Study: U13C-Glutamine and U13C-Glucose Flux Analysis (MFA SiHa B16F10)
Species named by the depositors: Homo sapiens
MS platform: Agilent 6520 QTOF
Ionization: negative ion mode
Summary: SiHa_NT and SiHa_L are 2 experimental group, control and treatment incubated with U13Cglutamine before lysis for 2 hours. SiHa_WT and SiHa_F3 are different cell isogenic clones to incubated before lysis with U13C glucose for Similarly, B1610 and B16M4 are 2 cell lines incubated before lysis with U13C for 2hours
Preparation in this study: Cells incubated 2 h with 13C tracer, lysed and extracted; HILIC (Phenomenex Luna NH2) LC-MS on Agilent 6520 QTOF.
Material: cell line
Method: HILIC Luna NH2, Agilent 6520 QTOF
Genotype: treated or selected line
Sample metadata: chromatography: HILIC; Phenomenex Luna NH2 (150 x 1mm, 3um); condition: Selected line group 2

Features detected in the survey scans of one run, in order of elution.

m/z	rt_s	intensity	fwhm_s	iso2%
240.000	979	1.4e3	9	-
567.033	979	1.3e3	14	-
317.973	979	1.2e3	6	-
329.970	979	1.2e3	15	-
547.037	979	1.1e3	20	-
326.962	980	3.1e3	11	-
234.028	980	2.2e3	14	-
238.995	980	1.7e3	11	-
389.986	980	1.2e3	7	-
454.107	980	1.2e3	5	-
212.962	980	1.1e3	10	-
314.964	981	2.2e3	11	-
316.873	982	1.5e3	23	-
314.887	983	3.6e3	23	-
158.935	983	3.3e3	23	-
374.846	983	1.9e3	13	-
200.946	983	1.9e3	16	-
456.815	983	1.7e3	17	-
194.922	984	4.2e3	6	-
336.875	984	3.8e3	14	-
431.060	984	3.5e3	7	-
358.844	984	2.4e3	15	-
214.929	984	2.3e3	22	-
525.055	984	1.5e3	14	-
224.906	985	3.7e3	28	-
253.913	985	2.5e3	10	-
348.904	985	2.1e3	12	-
291.019	985	1.6e3	7	-
396.829	985	1.2e3	9	-
334.865	986	4.2e3	25	-
176.927	986	2.8e3	8	-
218.905	986	2.3e3	12	-
380.826	986	1.8e3	13	-
120.940	986	1.6e3	19	-
305.044	986	1.6e3	7	-
402.806	986	1.5e3	17	-
404.043	987	1.6e3	14	-
265.147	988	3.9e3	43	-
240.882	988	2.3e3	30	-
287.954	988	1.3e3	10	-
211.078	988	1.1e3	18	-
276.852	989	3.7e3	8	-
198.960	989	2.3e3	49	-
270.933	989	1.8e3	13	-
150.935	989	1.7e3	56	-
177.039	989	1.2e3	6	-
263.006	990	3.7e3	18	-
363.011	990	1.6e3	16	-
384.991	990	1.4e3	20	-
396.838	990	1.3e3	13	-
233.043	990	1.3e3	12	-
259.020	990	1.2e3	24	-
275.099	990	1.2e3	14	-
194.934	991	4.2e3	7	-
338.065	991	2.0e3	14	-
152.932	991	1.2e3	37	-
258.913	992	2.5e3	16	-
296.057	992	2.2e3	21	-
307.083	993	2.1e3	12	-
290.869	993	1.7e3	24	-
233.922	993	1.7e3	7	-
145.015	993	1.6e3	9	-
166.018	993	1.2e3	13	-
196.918	993	1.1e3	15	-
286.912	994	3.3e3	6	-
323.029	994	2.4e3	19	-
208.935	994	2.2e3	12	-
122.027	994	1.7e3	12	-
147.024	994	1.2e3	12	-
292.893	996	3.6e3	41	-
121.030	996	3.1e3	16	-
247.044	996	2.3e3	20	-
210.921	996	2.1e3	8	-
330.056	996	2.0e3	21	-
327.046	996	1.3e3	11	-
214.926	997	1.5e3	11	-
347.064	997	1.4e3	13	-
331.058	997	1.2e3	13	-
165.019	999	2.7e3	19	-
310.894	999	2.0e3	14	-
177.034	999	1.4e3	4	-
285.045	1000	1.2e3	33	-
368.034	1001	1.3e3	18	-
274.888	1002	2.1e3	7	-
96.969	1002	1.4e3	6	-
157.124	1003	1.6e3	44	-
240.875	1005	1.6e3	12	-
174.059	1006	1.9e3	35	-
405.157	1006	1.4e3	36	-
196.993	1006	1.3e3	35	-
235.180	1006	1.3e3	37	-
283.264	1006	1.2e3	54	-
285.099	1007	1.6e3	37	-
254.901	1007	1.6e3	10	-
253.020	1007	1.5e3	35	-
247.046	1008	2.3e3	16	-
899.376	1009	1.8e3	20	22
156.951	1010	3.5e3	27	-
244.906	1010	2.1e3	73	-
233.046	1010	1.8e3	72	-
221.054	1010	1.6e3	39	-
416.269	1010	1.4e3	37	-
336.900	1010	1.3e3	6	-
275.104	1010	1.2e3	56	-
220.888	1011	2.5e3	28	-
305.068	1011	2.3e3	25	-
449.186	1011	1.9e3	23	-
656.115	1011	1.4e3	16	-
447.272	1011	1.2e3	22	-
601.320	1011	1.2e3	29	-
677.093	1011	1.2e3	20	82
674.091	1011	1.2e3	16	-
310.886	1012	2.5e3	33	-
294.898	1012	1.7e3	41	-
177.038	1012	1.4e3	23	-
634.127	1013	2.5e3	23	-
653.110	1013	1.4e3	18	-
254.897	1013	1.2e3	9	-
660.122	1013	1.1e3	18	-
636.136	1014	3.7e3	19	-
637.138	1014	3.3e3	21	-
307.078	1014	2.9e3	28	-
638.143	1014	2.4e3	22	47
258.921	1014	1.7e3	16	-
675.093	1014	1.5e3	18	-
306.572	1014	1.5e3	28	-
246.902	1014	1.3e3	18	-
146.031	1014	1.2e3	31	-
657.115	1015	2.1e3	20	70
196.916	1015	1.7e3	12	-
673.087	1015	1.5e3	20	-
232.063	1015	1.2e3	26	-
617.163	1016	4.0e3	20	32
655.111	1016	2.2e3	20	-
176.927	1016	2.1e3	20	-
233.924	1016	1.6e3	28	-
449.286	1016	1.3e3	35	-
271.098	1016	1.3e3	52	-
350.866	1016	1.3e3	14	-
385.158	1016	1.2e3	16	-
305.571	1016	1.2e3	22	-
304.064	1016	1.2e3	32	-
328.057	1016	1.1e3	27	-
771.318	1017	1.9e3	19	-
651.108	1017	1.8e3	20	-
649.101	1017	1.4e3	21	-
158.943	1017	1.2e3	7	-
652.108	1018	1.5e3	22	-
180.939	1018	1.4e3	11	-
671.083	1018	1.2e3	16	-
208.071	1018	1.2e3	23	-
336.894	1020	1.5e3	8	-
192.070	1020	1.2e3	38	-
385.153	1020	1.2e3	13	-
247.042	1025	1.8e3	6	-
180.933	1025	1.6e3	18	-
240.890	1026	1.4e3	26	-
216.924	1027	3.2e3	23	-
176.930	1027	2.8e3	10	-
218.912	1028	1.4e3	13	-
198.959	1028	1.2e3	11	-
296.877	1028	1.1e3	13	-
316.879	1028	1.1e3	16	-
216.927	1029	3.3e3	12	-
234.911	1029	3.2e3	20	-
158.945	1029	2.4e3	12	-
198.916	1029	1.9e3	22	-
336.887	1029	1.6e3	17	-
96.971	1029	1.3e3	17	-
286.906	1029	1.3e3	16	-
544.189	1030	3.9e3	19	-
996.011	1030	2.9e3	161	-
705.992	1030	2.7e3	5	-
999.921	1030	2.5e3	4	-
983.000	1030	2.4e3	10	-
1001.914	1030	1.8e3	17	-
880.021	1030	1.7e3	7	-
294.886	1030	1.7e3	10	-
276.881	1030	1.3e3	10	-
354.850	1030	1.3e3	16	-
78.960	1031	4.2e3	21	-
256.894	1031	2.8e3	28	-
270.882	1031	2.3e3	26	-
255.235	1031	1.4e3	7	-
116.072	1031	1.1e3	30	-
325.019	1031	1.1e3	5	-
214.936	1032	3.7e3	24	-
260.887	1032	1.6e3	7	-
271.594	1032	1.3e3	7	-
178.974	1033	1.4e3	28	-
230.913	1033	1.2e3	17	-
545.196	1034	1.4e3	12	-
255.231	1034	1.2e3	8	-
479.139	1035	1.2e3	22	-
566.173	1035	1.2e3	16	-
296.868	1035	1.1e3	10	-
332.853	1036	1.5e3	24	-
136.892	1040	2.0e3	18	-
180.936	1041	1.4e3	18	-
352.855	1042	2.5e3	36	-
247.054	1042	1.2e3	26	-
177.896	1043	3.7e3	24	-
198.962	1043	1.4e3	57	-
138.910	1044	3.7e3	10	-
178.896	1044	2.5e3	18	-
275.882	1044	1.4e3	15	-
159.892	1045	3.7e3	26	-
325.009	1045	1.9e3	21	-
310.007	1045	1.5e3	27	-
255.233	1045	1.4e3	86	-
117.026	1045	1.4e3	27	-
314.919	1045	1.3e3	6	-
260.877	1046	1.8e3	16	-
198.908	1046	1.3e3	30	-
310.878	1047	1.9e3	11	-
303.083	1048	2.0e3	20	-
154.884	1048	2.0e3	17	-
308.085	1048	1.5e3	51	-
292.891	1049	1.7e3	5	-
216.917	1049	1.3e3	9	-
114.928	1050	4.0e3	88	-
236.953	1050	1.5e3	11	-
270.887	1051	3.6e3	28	-
254.959	1051	2.1e3	61	-
285.074	1051	1.6e3	11	-
332.853	1053	1.5e3	15	-
180.936	1054	1.2e3	4	-
238.900	1056	1.7e3	66	-
234.919	1057	1.5e3	11	-
254.886	1059	2.1e3	27	-
314.925	1060	1.3e3	6	-
683.275	1060	1.2e3	14	-
196.987	1060	1.1e3	12	-
180.940	1061	1.4e3	7	-
294.883	1061	1.4e3	11	-
276.860	1061	1.3e3	6	-
352.855	1062	1.7e3	6	-
271.098	1062	1.3e3	46	-
214.916	1063	1.5e3	14	-
192.067	1063	1.2e3	9	-
294.889	1065	1.3e3	16	-
221.055	1065	1.3e3	23	-
286.911	1065	1.2e3	35	-
310.886	1066	2.1e3	28	-
177.040	1066	1.3e3	9	-
247.049	1066	1.2e3	19	-
326.851	1067	1.9e3	87	-
236.866	1067	1.7e3	27	-
263.008	1067	1.4e3	34	-
253.021	1067	1.3e3	28	-
260.881	1068	1.9e3	37	-
176.924	1069	3.0e3	56	-
422.091	1069	1.3e3	18	-
447.279	1069	1.2e3	9	-
233.045	1070	1.7e3	23	-
342.827	1070	1.3e3	31	-
248.870	1071	1.7e3	37	-
192.951	1071	1.5e3	16	-
447.273	1071	1.1e3	52	-
244.906	1073	1.9e3	51	-
140.938	1074	2.3e3	127	-
452.095	1077	1.6e3	20	-
683.270	1077	1.2e3	100	-
188.903	1078	2.2e3	14	-
281.037	1078	1.8e3	17	-
230.860	1078	1.3e3	13	-
310.987	1079	1.6e3	26	-
332.849	1079	1.4e3	10	-
212.999	1080	1.3e3	20	-
585.046	1081	2.3e3	21	29
590.064	1081	1.9e3	21	-
115.023	1081	1.4e3	18	-
111.010	1082	2.4e3	19	-
114.019	1082	1.8e3	19	-
113.016	1082	1.8e3	17	-
150.939	1082	1.7e3	88	-
216.922	1082	1.2e3	20	-
270.929	1083	2.1e3	24	-
294.886	1083	1.3e3	9	-
197.039	1084	2.3e3	16	-
215.009	1084	1.2e3	13	-
112.013	1086	1.3e3	19	-
270.880	1089	3.2e3	10	-
156.986	1090	1.7e3	73	-
260.883	1092	1.8e3	13	-
192.954	1093	1.8e3	13	-
248.974	1094	3.6e3	29	-
310.891	1094	2.5e3	12	-
275.106	1095	1.4e3	32	-
294.881	1095	1.2e3	23	-
276.859	1097	1.3e3	17	-
177.033	1098	1.5e3	18	-
234.921	1099	2.1e3	44	-
249.019	1099	1.3e3	11	-
233.045	1101	1.6e3	9	-
342.825	1101	1.5e3	25	-
263.013	1102	1.4e3	8	-
432.263	1102	1.1e3	88	-
880.022	1103	1.7e3	14	-
150.941	1104	1.9e3	30	-
447.276	1104	1.4e3	60	-
157.123	1104	1.3e3	100	-
134.934	1104	1.2e3	52	-
271.098	1104	1.2e3	45	-
188.937	1105	3.6e3	25	-
270.928	1105	1.7e3	11	-
94.981	1106	2.5e3	79	-
214.912	1106	1.8e3	19	-
186.974	1106	1.3e3	44	-
236.864	1107	2.3e3	38	-
190.899	1107	1.2e3	40	-
461.291	1108	1.1e3	14	-
230.864	1109	1.4e3	16	-
230.911	1109	1.1e3	25	-
248.975	1110	3.4e3	13	-
188.903	1110	2.9e3	25	-
260.883	1110	1.7e3	13	-
462.114	1110	1.6e3	18	-
238.898	1110	1.5e3	26	-
220.063	1110	1.3e3	14	-
137.936	1110	1.2e3	39	-
233.923	1111	2.2e3	68	-
270.925	1111	1.9e3	7	-
233.047	1111	1.7e3	35	-
276.859	1111	1.6e3	12	-
332.854	1111	1.5e3	29	-
196.991	1111	1.2e3	41	-
285.097	1111	1.1e3	20	-
310.887	1112	2.3e3	21	-
260.880	1112	1.9e3	23	-
196.906	1113	3.0e3	7	-
310.892	1113	2.3e3	13	-
294.881	1113	1.8e3	15	-
416.269	1113	1.7e3	79	-
120.038	1114	1.2e3	9	-
234.921	1115	2.1e3	18	-
174.058	1115	1.8e3	97	-
478.087	1115	1.6e3	19	-
263.008	1115	1.3e3	30	-
254.958	1116	2.2e3	70	-
806.988	1116	2.0e3	23	-
350.862	1116	1.6e3	6	-
1041.040	1116	1.5e3	10	-
219.563	1118	3.0e3	16	-
433.294	1118	2.2e3	90	-
253.020	1118	1.6e3	55	-
216.923	1118	1.3e3	13	-
271.101	1118	1.2e3	14	-
192.069	1118	1.2e3	24	-
441.135	1119	3.6e3	21	-
336.897	1119	2.7e3	85	-
176.895	1119	2.6e3	6	-
293.889	1119	1.3e3	31	-
188.937	1120	3.2e3	8	-
236.863	1120	2.3e3	10	-
254.887	1120	2.0e3	7	-
294.886	1120	1.6e3	15	-
177.036	1120	1.2e3	24	-
248.973	1121	3.2e3	9	-
188.903	1122	2.9e3	5	-
196.994	1122	1.4e3	12	-
196.911	1123	2.8e3	7	-
212.911	1123	2.3e3	34	-
150.943	1124	1.7e3	22	-
176.988	1125	3.3e3	6	-
249.024	1125	1.4e3	7	-
285.048	1125	1.3e3	19	-
192.074	1125	1.3e3	6	-
408.019	1126	3.7e3	13	-
59.020	1126	3.5e3	10	-
248.876	1126	2.7e3	15	-
94.986	1126	2.3e3	6	-
308.836	1126	1.6e3	11	-
310.901	1127	2.6e3	9	-
306.083	1127	2.2e3	9	-
403.000	1127	2.0e3	15	-
263.014	1127	1.6e3	5	-
230.870	1127	1.6e3	10	-
260.889	1127	1.5e3	11	-
352.862	1127	1.5e3	27	-
155.954	1128	4.1e3	11	-
195.916	1128	2.9e3	12	-
416.276	1128	1.4e3	11	-
475.306	1128	1.1e3	27	-
98.960	1129	2.7e3	7	-
258.930	1129	2.5e3	7	-
254.964	1129	2.0e3	4	-
192.961	1129	1.7e3	13	-
208.081	1129	1.2e3	7	-
196.915	1130	2.8e3	12	-
433.304	1130	2.2e3	7	-
134.981	1130	2.1e3	7	-
293.902	1130	1.2e3	6	-
469.003	1131	1.4e3	6	-
273.893	1131	1.4e3	6	-
271.107	1131	1.3e3	8	-
238.907	1131	1.2e3	9	-
233.931	1132	2.5e3	6	-
294.893	1132	1.5e3	10	-
177.047	1132	1.4e3	9	-
